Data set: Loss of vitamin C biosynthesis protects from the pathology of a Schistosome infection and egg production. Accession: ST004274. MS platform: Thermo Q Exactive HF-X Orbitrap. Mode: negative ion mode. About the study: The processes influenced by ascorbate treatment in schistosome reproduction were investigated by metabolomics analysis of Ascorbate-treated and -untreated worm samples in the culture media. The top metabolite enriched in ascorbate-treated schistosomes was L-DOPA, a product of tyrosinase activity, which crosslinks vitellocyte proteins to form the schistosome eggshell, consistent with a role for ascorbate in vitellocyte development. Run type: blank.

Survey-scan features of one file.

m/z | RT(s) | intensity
188.986 | 158 | 1.3e6
273.127 | 158 | 1.0e6
312.731 | 158 | 7.9e5
265.148 | 158 | 6.2e5
325.166 | 158 | 5.7e5
314.729 | 158 | 5.7e5
310.733 | 158 | 4.0e5
88.933 | 158 | 3.0e5
225.409 | 158 | 2.9e5
316.727 | 158 | 2.1e5
273.044 | 158 | 2.1e5
149.947 | 158 | 1.5e5
247.843 | 158 | 1.5e5
398.200 | 158 | 1.4e5
351.815 | 158 | 1.2e5
137.987 | 158 | 1.1e5
252.074 | 158 | 1.1e5
116.911 | 159 | 1.1e6
259.109 | 159 | 8.9e5
213.964 | 159 | 8.5e5
238.109 | 159 | 7.6e5
129.092 | 159 | 6.7e5
196.011 | 159 | 5.4e5
309.171 | 159 | 5.3e5
196.025 | 159 | 3.7e5
114.944 | 159 | 3.6e5
279.233 | 159 | 3.5e5
167.071 | 159 | 3.1e5
217.014 | 159 | 2.8e5
200.093 | 159 | 2.5e5
185.118 | 159 | 2.4e5
332.676 | 159 | 1.8e5
109.029 | 159 | 1.3e5
227.794 | 159 | 8.0e4
185.028 | 160 | 9.1e5
448.027 | 160 | 8.4e5
136.974 | 160 | 7.7e5
135.941 | 160 | 5.8e5
221.082 | 160 | 5.3e5
137.975 | 160 | 3.3e5
